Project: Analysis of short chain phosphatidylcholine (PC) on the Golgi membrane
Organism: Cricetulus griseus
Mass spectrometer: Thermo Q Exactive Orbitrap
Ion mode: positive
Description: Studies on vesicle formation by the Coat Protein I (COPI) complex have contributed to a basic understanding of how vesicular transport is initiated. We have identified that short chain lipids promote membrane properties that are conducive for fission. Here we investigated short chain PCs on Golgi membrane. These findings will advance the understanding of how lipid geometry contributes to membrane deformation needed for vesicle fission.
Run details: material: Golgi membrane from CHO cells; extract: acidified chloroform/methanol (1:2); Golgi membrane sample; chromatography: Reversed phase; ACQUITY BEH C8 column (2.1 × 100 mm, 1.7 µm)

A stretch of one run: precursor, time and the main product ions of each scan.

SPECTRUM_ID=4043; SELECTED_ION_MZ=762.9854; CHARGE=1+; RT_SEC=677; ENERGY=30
* [65.888:59]
* [68.906:49]
* [86.029:55]
* [125.021:100]
* [160.905:60]
* [186.120:71]
* [201.879:68]
* [548.227:63]
$$$$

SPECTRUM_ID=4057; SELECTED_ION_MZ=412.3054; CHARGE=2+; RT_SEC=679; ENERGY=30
* [69.071:17]
* [81.070:23]
* [83.086:16]
* [84.081:8]
* [85.065:6]
* [90.977:18]
* [92.570:8]
* [95.086:21]
* [97.101:7]
* [100.112:7]
* [102.091:15]
* [109.102:16]
* [115.076:35]
* [123.117:78]
* [130.050:8]
* [140.143:15]
* [184.133:38]
* [202.107:91]
* [203.111:8]
* [242.094:14]
* [281.101:27]
* [283.263:56]
* [284.266:8]
* [301.107:27]
* [312.253:100]
* [312.755:30]
* [313.256:7]
* [324.216:8]
* [325.261:6]
* [327.207:15]
* [340.321:52]
* [341.243:23]
* [341.324:9]
* [357.218:20]
* [414.327:24]
* [540.424:7]
$$$$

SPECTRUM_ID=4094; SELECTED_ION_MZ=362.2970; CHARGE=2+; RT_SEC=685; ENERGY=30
* [55.055:5]
* [57.071:25]
* [58.066:4]
* [62.061:24]
* [69.071:21]
* [71.086:10]
* [81.070:27]
* [83.086:12]
* [85.102:5]
* [95.086:26]
* [97.102:11]
* [102.092:100]
* [103.095:8]
* [107.086:5]
* [109.101:32]
* [121.101:4]
* [123.080:5]
* [123.117:75]
* [128.107:5]
* [135.117:5]
* [137.132:11]
* [149.132:8]
* [151.148:9]
* [233.117:11]
* [251.046:4]
* [283.262:35]
* [284.266:4]
* [289.179:5]
* [293.223:4]
* [302.196:38]
* [303.199:5]
* [340.320:56]
* [341.324:14]
* [362.297:14]
* [441.332:4]
* [540.423:18]
$$$$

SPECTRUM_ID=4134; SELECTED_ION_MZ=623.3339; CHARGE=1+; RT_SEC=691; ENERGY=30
* [57.071:10]
* [69.071:3]
* [83.050:21]
* [95.086:3]
* [105.070:4]
* [109.101:3]
* [123.117:3]
* [175.015:3]
* [181.026:4]
* [195.138:10]
* [219.138:3]
* [231.078:3]
* [244.997:3]
* [315.134:9]
* [321.029:3]
* [331.130:100]
* [332.133:12]
* [337.192:37]
* [338.195:9]
* [340.320:3]
* [353.187:4]
* [354.189:4]
* [369.182:9]
* [377.054:3]
* [377.091:3]
* [387.192:29]
* [388.196:8]
* [433.153:15]
* [509.147:9]
* [510.152:3]
* [551.877:3]
* [565.210:10]
* [566.213:10]
* [567.268:22]
* [568.270:9]
* [623.328:17]
$$$$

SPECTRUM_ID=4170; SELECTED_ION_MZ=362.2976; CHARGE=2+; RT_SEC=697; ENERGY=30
* [57.071:17]
* [62.061:14]
* [69.071:11]
* [71.086:7]
* [73.029:6]
* [81.070:18]
* [83.086:12]
* [85.102:4]
* [89.060:4]
* [92.569:3]
* [95.086:21]
* [97.101:10]
* [102.092:73]
* [109.101:27]
* [111.117:6]
* [113.096:6]
* [119.049:9]
* [121.101:10]
* [123.117:51]
* [124.120:3]
* [135.117:5]
* [137.132:3]
* [149.133:3]
* [151.148:4]
* [233.153:4]
* [234.177:4]
* [283.263:26]
* [293.223:100]
* [294.226:18]
* [302.195:28]
* [340.320:39]
* [341.323:9]
* [362.297:10]
* [441.331:6]
* [540.425:10]
* [541.429:6]
$$$$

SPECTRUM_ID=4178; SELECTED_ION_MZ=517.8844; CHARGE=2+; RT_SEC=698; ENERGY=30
* [73.029:7]
* [81.070:7]
* [84.081:9]
* [90.055:5]
* [92.569:4]
* [95.086:6]
* [102.092:8]
* [109.101:6]
* [119.049:5]
* [123.117:44]
* [124.120:2]
* [130.086:100]
* [131.090:7]
* [156.102:4]
* [184.133:3]
* [202.107:27]
* [203.111:2]
* [212.164:2]
* [283.262:12]
* [284.185:8]
* [312.755:2]
* [340.320:55]
* [341.324:14]
* [402.212:5]
* [413.263:3]
* [519.400:5]
* [540.426:2]
* [613.367:6]
* [623.497:5]
* [624.501:2]
* [823.600:12]
* [824.605:7]
$$$$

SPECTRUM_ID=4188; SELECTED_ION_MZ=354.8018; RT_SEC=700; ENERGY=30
* [57.071:2]
* [73.047:23]
* [81.070:2]
* [91.058:100]
* [92.057:4]
* [92.061:3]
* [95.086:3]
* [109.068:3]
* [109.101:2]
* [112.112:3]
* [123.117:4]
* [151.148:3]
* [168.174:2]
* [268.978:7]
* [283.262:5]
* [285.009:49]
* [286.009:10]
* [286.201:5]
* [303.020:8]
* [340.320:4]
$$$$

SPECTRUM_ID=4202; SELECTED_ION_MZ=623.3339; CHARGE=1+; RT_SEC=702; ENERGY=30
* [57.071:8]
* [83.050:10]
* [109.101:3]
* [175.015:5]
* [195.138:11]
* [219.138:7]
* [231.078:4]
* [244.997:7]
* [275.067:5]
* [307.190:3]
* [315.135:7]
* [321.028:4]
* [331.130:100]
* [332.133:14]
* [337.023:3]
* [337.192:34]
* [338.195:7]
* [340.320:3]
* [353.187:6]
* [369.181:3]
* [371.198:3]
* [377.055:5]
* [377.091:5]
* [387.192:29]
* [388.196:7]
* [393.085:3]
* [433.153:14]
* [434.157:4]
* [509.148:7]
* [510.150:4]
* [565.210:7]
* [566.213:6]
* [567.269:18]
* [568.273:5]
* [621.309:3]
* [623.329:12]
$$$$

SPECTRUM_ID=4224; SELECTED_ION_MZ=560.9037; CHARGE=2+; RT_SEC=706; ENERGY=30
* [81.070:8]
* [83.050:6]
* [83.086:2]
* [84.081:7]
* [92.569:5]
* [95.086:5]
* [102.092:4]
* [104.107:2]
* [105.070:5]
* [123.117:26]
* [159.065:2]
* [166.159:2]
* [184.133:2]
* [202.107:18]
* [216.123:27]
* [217.126:2]
* [283.263:7]
* [284.185:10]
* [340.320:39]
* [341.324:5]
* [353.292:2]
* [371.138:12]
* [447.169:2]
* [453.842:5]
* [485.285:9]
* [503.231:100]
* [504.235:41]
* [505.238:10]
* [559.294:69]
* [699.405:2]
$$$$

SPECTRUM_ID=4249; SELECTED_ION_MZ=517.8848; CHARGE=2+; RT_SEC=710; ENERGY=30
* [73.029:9]
* [81.070:12]
* [83.086:4]
* [84.081:8]
* [90.055:2]
* [92.569:5]
* [95.086:5]
* [102.092:5]
* [109.101:7]
* [119.049:6]
* [123.117:41]
* [124.120:4]
* [130.086:100]
* [131.090:6]
* [156.102:7]
* [202.107:28]
* [207.136:2]
* [283.263:11]
* [284.184:9]
* [340.320:55]
* [341.324:18]
* [402.211:6]
* [413.264:5]
* [473.300:2]
* [519.400:5]
* [613.366:5]
* [623.497:4]
* [823.602:9]
* [824.604:7]
$$$$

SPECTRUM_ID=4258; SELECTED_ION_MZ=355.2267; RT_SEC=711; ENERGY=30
* [57.071:3]
* [69.071:3]
* [73.047:22]
* [83.086:2]
* [91.058:100]
* [92.057:6]
* [92.061:3]
* [93.055:2]
* [95.086:2]
* [109.068:3]
* [109.101:2]
* [268.978:6]
* [285.009:45]
* [286.009:11]
* [287.005:6]
* [303.020:7]
* [355.226:15]
$$$$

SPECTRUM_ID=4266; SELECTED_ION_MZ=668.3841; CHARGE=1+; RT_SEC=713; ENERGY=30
* [57.071:16]
* [102.092:3]
* [105.070:20]
* [107.086:4]
* [119.049:8]
* [121.101:4]
* [123.080:4]
* [123.117:4]
* [147.117:3]
* [159.117:3]
* [193.158:7]
* [202.107:3]
* [244.996:14]
* [315.135:19]
* [321.027:15]
* [337.192:85]
* [338.195:16]
* [340.320:4]
* [353.186:14]
* [369.181:9]
* [371.198:20]
* [377.090:9]
* [393.087:4]
* [397.177:3]
* [433.153:100]
* [434.156:13]
* [449.149:4]
* [541.173:8]
* [565.209:4]
* [567.262:20]
* [568.266:3]
* [597.234:4]
* [621.267:4]
* [621.312:5]
* [623.325:72]
* [624.327:25]
$$$$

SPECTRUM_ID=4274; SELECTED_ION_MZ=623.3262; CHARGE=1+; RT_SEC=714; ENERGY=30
* [57.071:8]
* [83.050:4]
* [85.065:5]
* [147.116:3]
* [165.031:5]
* [175.015:3]
* [189.163:3]
* [241.062:6]
* [244.997:22]
* [313.119:3]
* [315.135:25]
* [316.138:4]
* [321.028:12]
* [331.130:2]
* [335.176:4]
* [337.192:100]
* [338.196:20]
* [353.187:12]
* [354.190:3]
* [367.167:3]
* [369.182:3]
* [371.197:11]
* [372.201:2]
* [377.091:13]
* [378.094:2]
* [433.153:47]
* [434.156:10]
* [509.148:4]
* [510.151:2]
* [565.211:5]
* [565.249:3]
* [566.214:3]
* [567.262:12]
* [568.266:4]
* [621.315:3]
* [623.325:19]
$$$$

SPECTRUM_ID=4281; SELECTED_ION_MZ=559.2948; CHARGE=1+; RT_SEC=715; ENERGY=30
* [55.914:6]
* [57.071:5]
* [83.050:10]
* [147.116:2]
* [273.161:2]
* [371.137:15]
* [372.140:2]
* [447.168:7]
* [503.231:100]
* [504.234:30]
* [505.237:2]
* [559.294:38]
$$$$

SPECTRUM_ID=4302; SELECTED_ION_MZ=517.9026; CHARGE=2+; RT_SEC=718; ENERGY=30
* [81.070:24]
* [83.086:7]
* [84.081:12]
* [85.065:6]
* [95.086:6]
* [102.092:17]
* [119.049:6]
* [123.117:59]
* [124.120:6]
* [130.086:57]
* [184.133:6]
* [184.169:19]
* [202.107:66]
* [203.110:6]
* [284.185:18]
* [302.195:8]
* [311.293:24]
* [324.216:7]
* [326.268:16]
* [340.320:29]
* [341.323:8]
* [367.307:6]
* [368.352:100]
* [369.355:24]
* [402.211:6]
* [467.857:26]
* [468.359:15]
* [468.861:6]
* [473.298:11]
* [474.302:6]
* [485.285:24]
* [486.287:7]
* [517.903:13]
* [585.374:42]
* [586.376:12]
* [823.601:7]
$$$$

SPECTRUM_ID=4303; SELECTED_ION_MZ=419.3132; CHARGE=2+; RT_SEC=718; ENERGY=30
* [62.061:9]
* [69.071:10]
* [71.086:15]
* [81.070:29]
* [83.086:11]
* [84.081:11]
* [95.086:15]
* [102.092:15]
* [109.101:17]
* [115.039:12]
* [123.117:100]
* [140.143:16]
* [159.065:12]
* [171.138:18]
* [184.133:26]
* [184.635:12]
* [202.107:78]
* [216.123:67]
* [217.126:8]
* [251.046:11]
* [283.263:58]
* [284.266:11]
* [297.278:10]
* [307.109:21]
* [312.253:82]
* [312.754:30]
* [319.261:23]
* [324.217:12]
* [340.320:90]
* [341.243:18]
* [341.324:26]
* [354.336:14]
* [363.170:16]
* [416.227:14]
* [419.312:11]
* [540.426:12]
$$$$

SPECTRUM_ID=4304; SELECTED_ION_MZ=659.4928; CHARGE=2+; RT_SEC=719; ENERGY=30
* [95.086:7]
* [100.112:23]
* [102.092:89]
* [105.070:11]
* [123.117:54]
* [128.107:8]
* [130.086:21]
* [166.159:9]
* [184.073:4]
* [184.170:19]
* [202.107:45]
* [203.110:3]
* [284.185:27]
* [285.180:4]
* [311.294:20]
* [334.727:15]
* [340.320:17]
* [368.352:100]
* [369.182:4]
* [369.355:35]
* [385.268:9]
* [409.153:8]
* [467.347:4]
* [485.285:17]
* [486.287:3]
* [508.896:7]
* [509.398:4]
* [567.363:7]
* [585.373:8]
* [633.307:52]
* [651.529:8]
* [652.530:6]
* [659.489:9]
* [661.304:31]
* [868.547:9]
* [869.550:6]
$$$$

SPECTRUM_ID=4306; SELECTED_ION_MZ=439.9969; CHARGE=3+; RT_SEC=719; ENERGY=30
* [95.086:20]
* [97.102:9]
* [102.092:58]
* [109.101:39]
* [123.117:100]
* [137.132:11]
* [143.094:11]
* [151.148:16]
* [184.133:14]
* [184.169:10]
* [193.138:23]
* [195.138:12]
* [202.107:62]
* [283.263:10]
* [284.185:20]
* [284.682:12]
* [285.185:9]
* [301.179:8]
* [302.196:15]
* [311.294:23]
* [326.268:31]
* [326.771:12]
* [329.174:12]
* [334.728:15]
* [340.320:20]
* [341.323:10]
* [365.210:22]
* [367.225:15]
* [368.351:61]
* [369.354:20]
* [383.221:23]
* [385.236:23]
* [421.273:12]
* [467.857:9]
* [485.285:11]
* [585.373:9]
$$$$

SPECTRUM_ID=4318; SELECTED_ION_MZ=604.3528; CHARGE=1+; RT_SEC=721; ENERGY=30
* [55.914:4]
* [57.071:2]
* [83.050:4]
* [113.096:9]
* [371.137:10]
* [503.231:73]
* [504.235:22]
* [559.294:100]
* [560.297:33]
* [561.298:2]
$$$$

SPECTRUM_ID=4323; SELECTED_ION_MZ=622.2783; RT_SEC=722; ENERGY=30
* [57.071:11]
* [83.050:5]
* [85.065:4]
* [147.116:5]
* [159.116:6]
* [165.031:5]
* [239.046:2]
* [241.062:5]
* [244.997:20]
* [253.098:2]
* [297.125:2]
* [315.135:25]
* [321.028:11]
* [337.192:100]
* [338.195:4]
* [353.187:15]
* [355.201:3]
* [369.182:3]
* [371.197:11]
* [377.054:12]
* [377.090:13]
* [378.058:2]
* [433.117:13]
* [433.153:46]
* [434.120:4]
* [434.156:2]
* [453.084:3]
* [509.148:18]
* [510.150:6]
* [551.195:6]
* [565.210:47]
* [566.214:18]
* [567.217:4]
* [567.263:12]
* [607.256:3]
* [622.274:6]
$$$$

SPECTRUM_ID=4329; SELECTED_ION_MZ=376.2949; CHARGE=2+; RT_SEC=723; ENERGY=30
* [57.071:12]
* [69.071:10]
* [73.029:8]
* [81.070:13]
* [83.086:7]
* [84.081:4]
* [85.065:4]
* [85.102:4]
* [90.055:6]
* [91.058:17]
* [93.055:11]
* [95.086:14]
* [97.102:6]
* [102.092:6]
* [109.101:19]
* [121.101:6]
* [123.117:64]
* [124.120:5]
* [130.086:100]
* [131.090:5]
* [135.117:5]
* [137.132:4]
* [143.016:15]
* [151.148:5]
* [156.102:4]
* [283.262:18]
* [287.007:5]
* [289.004:5]
* [300.167:5]
* [330.191:14]
* [340.320:51]
* [341.323:13]
* [359.067:4]
* [376.294:6]
* [540.425:21]
* [541.428:9]
$$$$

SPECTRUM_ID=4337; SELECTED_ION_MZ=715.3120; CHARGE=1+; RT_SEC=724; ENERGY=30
* [57.071:3]
* [83.050:3]
* [159.117:100]
* [160.120:12]
* [174.140:76]
* [175.143:10]
* [189.127:5]
* [204.150:2]
* [393.085:6]
* [433.117:33]
* [434.120:7]
* [448.141:9]
* [449.146:5]
* [523.164:8]
* [524.167:4]
* [551.195:9]
* [565.211:3]
* [579.226:23]
* [580.230:9]
* [607.257:40]
* [608.261:14]
* [622.280:5]
* [635.289:12]
* [636.291:5]
$$$$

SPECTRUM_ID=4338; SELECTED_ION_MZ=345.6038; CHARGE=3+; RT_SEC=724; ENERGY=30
* [81.070:32]
* [83.086:9]
* [84.081:9]
* [85.065:14]
* [89.060:14]
* [92.569:8]
* [95.086:15]
* [97.102:9]
* [102.092:22]
* [103.039:11]
* [109.101:14]
* [114.565:7]
* [121.101:7]
* [123.117:100]
* [124.120:10]
* [130.086:9]
* [140.143:8]
* [143.094:42]
* [145.049:11]
* [162.076:9]
* [184.133:14]
* [193.138:16]
* [202.107:58]
* [245.149:19]
* [284.186:6]
* [302.195:24]
* [311.294:35]
* [312.298:7]
* [326.268:35]
* [326.770:15]
* [347.199:9]
* [347.293:15]
* [368.352:54]
* [369.355:16]
* [568.456:10]
* [611.499:7]
$$$$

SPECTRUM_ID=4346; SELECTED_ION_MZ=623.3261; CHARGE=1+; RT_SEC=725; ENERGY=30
* [57.071:10]
* [83.050:3]
* [85.065:5]
* [147.117:5]
* [159.117:11]
* [165.031:6]
* [241.062:6]
* [244.997:24]
* [315.135:24]
* [316.138:4]
* [321.028:11]
* [337.192:100]
* [338.195:21]
* [353.187:13]
* [354.190:4]
* [371.197:10]
* [377.054:10]
* [377.090:10]
* [378.058:3]
* [433.117:15]
* [433.153:43]
* [434.120:4]
* [434.156:10]
* [509.148:12]
* [510.152:8]
* [551.195:9]
* [552.197:4]
* [565.210:27]
* [566.214:21]
* [567.216:5]
* [567.262:10]
* [568.265:4]
* [607.257:4]
* [608.260:3]
* [621.271:8]
* [623.325:15]
$$$$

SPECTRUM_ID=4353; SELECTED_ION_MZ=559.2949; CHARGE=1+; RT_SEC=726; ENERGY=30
* [55.914:6]
* [57.071:5]
* [83.050:9]
* [273.161:2]
* [371.138:15]
* [372.141:3]
* [447.168:6]
* [503.231:100]
* [504.235:27]
* [559.294:37]
$$$$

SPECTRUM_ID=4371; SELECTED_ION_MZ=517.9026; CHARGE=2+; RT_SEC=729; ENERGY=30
* [81.070:15]
* [84.081:13]
* [102.092:88]
* [103.095:6]
* [123.117:53]
* [124.120:5]
* [128.107:4]
* [130.086:10]
* [166.159:4]
* [184.169:18]
* [202.107:30]
* [245.149:3]
* [284.185:24]
* [302.196:4]
* [311.294:21]
* [312.297:5]
* [326.268:5]
* [340.320:6]
* [367.308:12]
* [367.809:6]
* [368.352:100]
* [369.355:26]
* [385.269:6]
* [394.367:4]
* [402.211:4]
* [467.858:8]
* [468.359:6]
* [473.300:4]
* [485.285:10]
* [486.288:3]
* [517.902:11]
* [585.373:27]
* [586.377:9]
* [651.531:4]
* [851.634:7]
* [852.639:5]
$$$$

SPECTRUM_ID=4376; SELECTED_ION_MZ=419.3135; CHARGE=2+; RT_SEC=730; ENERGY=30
* [62.061:9]
* [69.071:21]
* [71.086:41]
* [81.070:29]
* [83.050:27]
* [83.086:24]
* [85.102:20]
* [95.086:36]
* [97.102:17]
* [102.092:13]
* [109.101:38]
* [111.117:11]
* [119.049:9]
* [123.080:8]
* [123.117:93]
* [124.120:8]
* [137.132:10]
* [140.143:11]
* [149.023:8]
* [149.132:8]
* [151.148:11]
* [159.065:18]
* [171.138:13]
* [181.026:100]
* [202.107:35]
* [216.123:79]
* [217.126:10]
* [239.236:9]
* [283.262:48]
* [312.253:36]
* [312.754:12]
* [340.320:78]
* [341.323:18]
* [416.228:23]
* [419.313:12]
* [540.424:9]
$$$$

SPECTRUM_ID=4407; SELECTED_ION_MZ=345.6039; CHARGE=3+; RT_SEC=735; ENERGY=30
* [81.070:30]
* [83.086:7]
* [84.081:7]
* [85.065:10]
* [89.060:6]
* [95.086:14]
* [97.102:6]
* [102.092:77]
* [109.101:15]
* [111.117:5]
* [119.049:12]
* [121.101:5]
* [123.117:100]
* [124.120:8]
* [130.086:6]
* [140.143:5]
* [143.094:10]
* [164.609:5]
* [184.133:7]
* [193.138:57]
* [193.640:15]
* [202.107:44]
* [203.110:5]
* [283.263:11]
* [302.196:26]
* [311.294:24]
* [312.297:5]
* [324.216:11]
* [326.269:22]
* [326.770:6]
* [347.292:9]
* [368.351:57]
* [369.355:13]
* [568.456:12]
* [569.458:6]
* [611.496:5]
$$$$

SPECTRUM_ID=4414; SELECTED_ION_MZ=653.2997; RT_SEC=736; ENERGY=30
* [57.071:12]
* [83.050:4]
* [89.060:3]
* [137.096:4]
* [165.091:9]
* [221.153:6]
* [239.046:4]
* [295.109:4]
* [337.022:7]
* [377.091:4]
* [393.085:14]
* [469.116:4]
* [525.179:46]
* [526.183:4]
* [579.226:2]
* [581.242:100]
* [582.245:12]
* [597.236:3]
* [637.304:15]
* [638.308:2]
$$$$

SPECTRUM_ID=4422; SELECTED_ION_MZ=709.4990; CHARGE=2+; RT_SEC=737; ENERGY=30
* [102.092:9]
* [123.117:50]
* [124.120:4]
* [145.049:6]
* [166.159:10]
* [184.073:4]
* [202.107:72]
* [203.111:7]
* [228.123:4]
* [284.185:27]
* [284.683:5]
* [285.181:6]
* [311.294:15]
* [312.297:4]
* [325.722:5]
* [340.320:5]
* [367.258:5]
* [368.352:100]
* [369.182:6]
* [369.355:22]
* [394.367:5]
* [402.211:4]
* [425.774:5]
* [467.858:15]
* [468.359:5]
* [485.285:24]
* [486.289:8]
* [508.897:8]
* [567.364:9]
* [609.445:7]
* [609.947:5]
* [651.529:4]
* [768.463:9]
* [769.466:5]
* [968.564:6]
* [969.568:4]
$$$$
